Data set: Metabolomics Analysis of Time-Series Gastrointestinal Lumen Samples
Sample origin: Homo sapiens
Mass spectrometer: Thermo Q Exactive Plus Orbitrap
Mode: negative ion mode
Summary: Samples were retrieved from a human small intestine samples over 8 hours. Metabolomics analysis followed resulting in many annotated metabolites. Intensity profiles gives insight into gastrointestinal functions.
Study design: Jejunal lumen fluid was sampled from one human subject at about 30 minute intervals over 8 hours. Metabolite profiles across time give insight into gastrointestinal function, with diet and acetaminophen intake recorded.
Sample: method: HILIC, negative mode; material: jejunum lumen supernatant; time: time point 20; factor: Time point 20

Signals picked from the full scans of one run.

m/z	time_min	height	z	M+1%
283.136	1.42	9.4e4	-	-
60.544	1.42	9.2e4	-	-
155.864	1.42	8.5e4	-	-
101.932	1.42	2.4e5	1	7
310.162	1.42	2.2e5	-	-
300.133	1.42	1.7e5	1	17
457.152	1.42	1.5e5	1	13
68.013	1.42	8.7e4	-	-
144.922	1.43	5.2e5	-	-
368.079	1.43	3.1e5	1	18
369.172	1.43	2.2e5	1	17
84.007	1.43	1.7e5	-	-
221.901	1.43	1.4e5	-	-
98.937	1.43	1.0e5	-	-
203.000	1.43	6.5e4	-	-
131.070	1.44	1.5e5	-	-
431.136	1.44	1.2e5	1	23
116.927	1.44	3.4e5	-	-
126.903	1.44	3.0e5	-	-
84.007	1.44	1.9e5	-	-
343.084	1.44	7.7e4	1	21
287.149	1.45	1.9e5	1	17
116.919	1.45	1.3e5	-	-
373.131	1.45	1.3e5	1	21
152.985	1.45	6.7e4	-	-
157.049	1.45	2.5e5	1	8
140.984	1.45	8.8e4	-	-
137.023	1.46	1.8e5	1	9
94.923	1.46	1.3e5	-	-
100.959	1.46	4.1e5	-	-
92.926	1.46	1.7e5	-	-
188.985	1.46	1.2e5	-	-
125.023	1.46	8.9e4	-	-
264.136	1.47	1.7e5	-	-
197.806	1.47	9.9e4	-	-
195.809	1.47	7.9e4	-	-
223.094	1.47	6.8e4	-	-
259.009	1.48	4.3e5	2	22
192.980	1.48	3.1e5	-	-
196.009	1.48	2.8e5	-	-
307.157	1.48	2.1e5	1	19
179.033	1.48	8.7e4	-	-
397.204	1.48	7.9e4	-	-
301.155	1.48	7.3e4	-	-
273.133	1.48	8.3e4	-	-
290.102	1.49	1.2e5	-	-
519.084	1.49	9.3e4	-	-
453.230	1.49	6.5e4	-	-
132.866	1.49	4.1e5	-	-
165.018	1.49	3.7e5	1	11
125.095	1.49	1.7e5	1	9
79.956	1.50	3.7e5	-	-
134.893	1.50	2.1e5	-	-
107.036	1.50	1.9e5	-	-
534.120	1.50	1.3e5	-	-
297.999	1.50	1.3e5	-	-
179.881	1.50	9.7e4	-	-
229.054	1.50	8.4e4	-	-
79.954	1.50	8.1e4	-	-
251.011	1.50	5.5e5	2	19
483.013	1.50	2.8e5	1	21
137.023	1.50	2.1e5	-	-
455.245	1.50	1.5e5	-	-
427.177	1.50	1.4e5	-	-
129.018	1.50	1.2e5	-	-
139.005	1.50	1.0e5	-	-
181.990	1.50	8.1e4	-	-
389.089	1.50	7.4e4	-	-
188.985	1.50	7.0e4	-	-
429.048	1.50	6.5e4	-	-
115.075	1.51	3.2e5	-	-
499.308	1.51	2.6e5	-	-
138.054	1.51	2.5e5	-	-
159.065	1.51	2.0e5	-	-
160.840	1.51	1.1e5	-	-
255.821	1.51	1.0e5	-	-
115.002	1.51	8.8e4	-	-
177.039	1.51	6.8e4	-	-
112.998	1.52	4.1e5	-	-
239.996	1.52	2.4e5	-	-
329.113	1.52	1.1e5	-	-
256.154	1.52	1.0e5	-	-
413.162	1.53	3.9e5	1	20
515.303	1.53	2.6e5	1	29
551.303	1.53	1.8e5	-	-
207.011	1.53	1.2e5	-	-
199.006	1.53	7.2e4	-	-
132.866	1.54	4.9e5	-	-
222.089	1.54	4.8e5	-	-
254.100	1.54	2.6e5	-	-
211.096	1.54	1.9e5	-	-
255.113	1.54	1.9e5	1	17
224.086	1.54	1.6e5	-	-
244.071	1.54	1.5e5	-	-
197.806	1.54	1.3e5	-	-
247.118	1.54	1.2e5	-	-
162.837	1.54	1.0e5	-	-
251.058	1.54	1.0e5	-	-
145.049	1.54	9.2e4	-	-
297.123	1.54	6.4e4	-	-
413.301	1.54	2.1e5	1	22
257.818	1.54	9.5e4	-	-
119.945	1.54	9.2e4	-	-
195.809	1.54	8.7e4	-	-
89.004	1.54	6.4e4	-	-
211.046	1.55	5.6e5	1	8
92.926	1.55	2.0e5	-	-
193.060	1.55	1.5e5	1	12
248.921	1.55	1.3e5	-	-
190.947	1.56	6.5e4	-	-
98.023	1.56	9.6e4	-	-
188.950	1.56	9.8e4	-	-
102.955	1.56	7.9e4	-	-
92.926	1.56	2.3e5	-	-
95.023	1.56	1.8e5	1	5
119.945	1.57	1.8e5	-	-
146.964	1.57	1.2e5	-	-
112.984	1.57	4.9e5	-	-
92.926	1.58	2.6e5	-	-
157.049	1.58	1.2e5	1	11
140.984	1.58	1.0e5	-	-
199.027	1.59	1.8e5	-	-
188.998	1.59	8.9e4	-	-
92.926	1.60	2.7e5	-	-
89.023	1.60	3.2e5	-	-
102.955	1.60	8.9e4	-	-
160.934	1.61	2.2e5	-	-
116.927	1.61	4.4e5	-	-
87.018	1.61	1.1e5	-	-
134.893	1.62	1.4e5	-	-
174.963	1.62	7.1e4	-	-
144.922	1.62	5.6e5	-	-
112.984	1.62	5.4e5	-	-
94.923	1.62	2.0e5	-	-
116.919	1.62	1.4e5	-	-
213.878	1.62	7.1e4	-	-
92.926	1.63	2.7e5	-	-
144.922	1.63	5.8e5	-	-
112.984	1.63	5.3e5	-	-
581.239	1.63	1.5e5	1	30
138.054	1.63	7.4e4	-	-
92.926	1.64	2.8e5	-	-
84.007	1.64	2.2e5	-	-
195.062	1.64	7.3e4	-	-
117.054	1.65	3.4e5	-	-
85.003	1.65	1.0e5	-	-
174.084	1.66	8.8e4	-	-
97.064	1.67	9.5e4	-	-
258.991	1.67	1.6e5	-	-
101.023	1.67	8.4e4	-	-
82.952	1.68	4.1e5	-	-
84.950	1.68	1.4e5	-	-
137.023	1.69	7.9e4	-	-
100.959	1.69	7.1e4	-	-
83.023	1.70	1.5e5	-	-
84.007	1.71	1.2e5	-	-
145.049	1.71	8.2e4	-	-
144.922	1.72	5.0e5	-	-
251.011	1.72	4.2e5	2	22
483.013	1.72	3.2e5	1	18
89.023	1.72	3.2e5	-	-
461.031	1.72	2.3e5	1	16
297.999	1.72	1.5e5	1	11
134.893	1.72	1.5e5	-	-
83.023	1.72	1.5e5	-	-
519.084	1.72	1.2e5	1	26
506.089	1.73	5.7e5	1	21
132.866	1.73	3.7e5	-	-
150.054	1.73	3.5e5	1	10
287.970	1.73	3.3e5	1	9
314.989	1.73	8.4e4	-	-
116.927	1.73	3.1e5	-	-
129.029	1.73	1.2e5	-	-
112.984	1.74	4.1e5	-	-
229.057	1.75	8.6e4	-	-
65.013	1.75	2.4e5	1	4
92.926	1.75	1.7e5	-	-
84.950	1.76	1.2e5	-	-
85.003	1.77	9.8e4	-	-
85.028	1.77	1.8e5	1	6
124.990	1.77	8.4e4	-	-
112.984	1.78	4.5e5	-	-
115.002	1.78	2.3e5	-	-
242.012	1.80	3.1e5	1	12
221.902	1.80	1.8e5	-	-
227.996	1.80	1.7e5	-	-
134.893	1.80	1.7e5	-	-
377.069	1.80	1.1e5	-	-
172.096	1.80	5.5e5	1	8
112.984	1.80	4.5e5	-	-
92.926	1.80	2.8e5	-	-
228.008	1.80	8.8e4	2	25
102.955	1.80	8.2e4	-	-
177.911	1.80	7.0e4	-	-
223.899	1.80	6.5e4	-	-
140.984	1.80	1.2e5	-	-
103.038	1.80	8.7e4	-	-
89.023	1.81	3.0e5	-	-
121.028	1.81	1.8e5	1	8
131.070	1.82	1.5e5	-	-
103.038	1.83	6.3e5	1	5
211.082	1.83	3.5e5	-	-
73.028	1.83	7.4e4	-	-
112.984	1.83	4.3e5	-	-
140.984	1.83	1.1e5	-	-
131.070	1.85	1.7e5	-	-
102.955	1.86	8.8e4	-	-
144.922	1.87	5.1e5	-	-
112.984	1.87	4.6e5	-	-
173.019	1.88	4.5e5	1	5
92.926	1.88	2.7e5	-	-
93.044	1.88	1.1e5	-	-
116.927	1.89	4.2e5	-	-
94.923	1.89	1.9e5	-	-
116.024	1.91	1.2e5	-	-
84.007	1.91	2.6e5	-	-
65.013	1.91	2.3e5	-	-
131.070	1.92	2.9e5	-	-
160.997	1.92	2.9e5	1	5
185.961	1.92	2.1e5	-	-
413.162	1.92	8.3e4	-	-
253.018	1.92	7.7e4	-	-
148.045	1.92	6.7e4	-	-
171.026	1.93	4.3e5	1	6
202.964	1.93	4.0e5	-	-
229.068	1.93	3.8e5	1	10
149.041	1.93	2.5e5	-	-
214.076	1.93	2.2e5	1	7
227.019	1.93	9.9e4	-	-
129.035	1.93	8.4e4	-	-
274.010	1.93	8.1e4	-	-
87.007	1.93	7.8e4	-	-
85.003	1.93	1.0e5	-	-
175.041	1.93	7.5e4	-	-
207.012	1.93	7.4e4	-	-
132.866	1.94	3.6e5	-	-
98.938	1.94	1.0e5	-	-
89.023	1.94	3.6e5	-	-
89.023	1.98	3.1e5	1	5
116.919	1.98	1.2e5	-	-
112.984	1.99	4.6e5	-	-
98.905	1.99	7.4e4	-	-
132.866	1.99	5.6e5	-	-
185.067	1.99	1.1e5	-	-
134.864	2.00	4.4e5	-	-
173.827	2.00	1.0e5	-	-
171.830	2.00	3.9e5	-	-
98.905	2.00	7.5e4	-	-
140.984	2.01	1.1e5	-	-
158.081	2.01	1.9e5	1	9
102.955	2.01	8.0e4	-	-
65.013	2.02	2.7e5	-	-
219.050	2.02	1.4e5	1	11
96.958	2.02	1.4e5	-	-
116.024	2.02	1.2e5	-	-
112.984	2.02	4.7e5	-	-
102.955	2.02	8.8e4	-	-
209.021	2.02	7.1e4	-	-
209.067	2.04	4.3e5	1	9
180.032	2.04	1.4e5	1	6
92.926	2.05	3.5e5	-	-
94.923	2.05	2.3e5	-	-
119.945	2.05	1.3e5	-	-
85.003	2.05	1.1e5	-	-
101.932	2.07	2.2e5	-	-
102.955	2.07	9.4e4	-	-
144.922	2.07	5.4e5	-	-
112.984	2.07	4.7e5	-	-
92.926	2.07	3.0e5	-	-
225.025	2.08	1.7e5	-	-
102.955	2.09	9.5e4	-	-
116.927	2.09	3.9e5	-	-
134.893	2.09	1.6e5	-	-
89.023	2.10	3.1e5	-	-
116.919	2.10	1.4e5	-	-
228.999	2.10	1.2e5	1	12
144.922	2.12	5.3e5	-	-
110.974	2.12	2.4e5	-	-
116.927	2.13	3.8e5	-	-
112.984	2.14	4.8e5	-	-
92.926	2.14	3.0e5	-	-
132.866	2.14	2.9e5	-	-
119.945	2.14	1.1e5	-	-
102.955	2.14	8.6e4	-	-
131.033	2.14	6.8e4	-	-
158.081	2.14	1.9e5	1	8
125.034	2.14	1.1e5	-	-
171.011	2.15	4.4e5	1	9
112.984	2.16	4.6e5	-	-
219.086	2.16	1.3e5	1	12
211.046	2.16	2.1e5	1	9
110.974	2.17	2.6e5	-	-
144.922	2.18	5.6e5	-	-
101.932	2.18	2.3e5	-	-
117.054	2.18	1.7e5	1	6
119.945	2.18	2.5e5	-	-
121.942	2.18	8.1e4	-	-
132.866	2.19	3.7e5	-	-
117.054	2.20	1.3e5	1	8
101.932	2.20	2.1e5	-	-
194.854	2.21	2.2e5	-	-
65.013	2.22	1.8e5	-	-
196.852	2.22	1.8e5	-	-
144.922	2.22	4.5e5	-	-
132.866	2.22	3.4e5	-	-
101.932	2.22	1.9e5	-	-
251.011	2.23	1.5e5	-	-
221.873	2.23	4.3e5	-	-
223.871	2.23	3.1e5	-	-
231.942	2.23	1.5e5	-	-
515.303	2.23	8.9e4	-	-
135.893	2.23	6.6e4	-	-
248.921	2.24	6.0e5	-	-
248.892	2.24	1.9e5	-	-
204.931	2.24	1.0e5	-	-
316.920	2.24	6.7e4	-	-
161.883	2.24	6.7e4	-	-
63.991	2.24	1.3e5	-	-
85.003	2.24	1.1e5	-	-
240.901	2.25	1.4e5	-	-
159.885	2.25	1.0e5	-	-
250.891	2.25	9.0e4	-	-
134.893	2.26	5.0e5	-	-
136.890	2.26	1.8e5	-	-
245.894	2.26	2.9e5	-	-
249.920	2.26	7.3e4	-	-
180.032	2.27	8.8e4	-	-
62.984	2.27	7.2e4	-	-
161.912	2.28	2.6e5	-	-
63.991	2.28	1.3e5	-	-
65.013	2.29	2.3e5	-	-
186.904	2.29	7.6e4	-	-
132.866	2.29	3.3e5	-	-
241.898	2.29	1.0e5	-	-
61.978	2.30	1.7e5	-	-
116.024	2.30	1.3e5	-	-
275.022	2.30	9.7e4	1	8
214.879	2.30	8.8e4	-	-
144.922	2.30	4.5e5	-	-
61.995	2.30	1.4e5	-	-
312.974	2.30	1.1e5	1	12
198.849	2.30	7.8e4	-	-
288.057	2.31	1.7e5	1	13
63.991	2.31	1.2e5	-	-
197.067	2.31	2.7e5	-	-
134.893	2.32	4.3e5	-	-
96.958	2.32	1.3e5	-	-
226.059	2.32	1.3e5	-	-
61.978	2.32	1.1e5	-	-
85.003	2.32	1.1e5	-	-
144.065	2.33	1.4e5	-	-
132.866	2.33	3.6e5	-	-
119.945	2.33	1.1e5	-	-
89.023	2.34	3.1e5	-	-
112.984	2.35	3.8e5	-	-
116.927	2.36	3.4e5	-	-
216.980	2.36	1.7e5	1	8
121.942	2.36	9.2e4	-	-
119.945	2.37	2.6e5	-	-
94.923	2.37	1.1e5	-	-
144.922	2.38	5.5e5	-	-
132.866	2.38	3.4e5	-	-
92.926	2.38	1.7e5	-	-
117.054	2.38	1.1e5	-	-
94.923	2.38	1.3e5	-	-
89.023	2.39	4.0e5	1	4
119.945	2.39	2.3e5	-	-
134.893	2.39	1.5e5	-	-
102.955	2.39	6.7e4	-	-
112.984	2.39	4.4e5	-	-
101.932	2.39	2.2e5	-	-
357.104	2.40	2.1e5	1	14
347.075	2.40	1.6e5	-	-
147.028	2.40	8.4e4	-	-
92.926	2.41	2.5e5	-	-
183.005	2.41	7.7e4	-	-
144.922	2.41	5.4e5	-	-
112.984	2.42	4.5e5	-	-
84.007	2.43	2.1e5	-	-
96.958	2.43	1.3e5	-	-
102.955	2.43	8.9e4	-	-
211.046	2.44	3.6e5	1	8
132.866	2.44	3.4e5	-	-
134.893	2.44	1.4e5	-	-
92.926	2.45	2.7e5	-	-
112.984	2.45	4.7e5	-	-
171.011	2.45	2.1e5	1	10
102.955	2.46	8.9e4	-	-
134.893	2.46	1.3e5	-	-
92.926	2.47	2.9e5	-	-
144.922	2.47	5.5e5	-	-
119.945	2.47	1.4e5	-	-
112.984	2.47	4.8e5	-	-
98.938	2.48	8.5e4	-	-
132.866	2.49	3.5e5	-	-
144.922	2.50	5.4e5	-	-
161.044	2.51	2.0e5	1	8
140.984	2.51	1.1e5	-	-
102.955	2.52	9.5e4	-	-
132.866	2.53	3.4e5	-	-
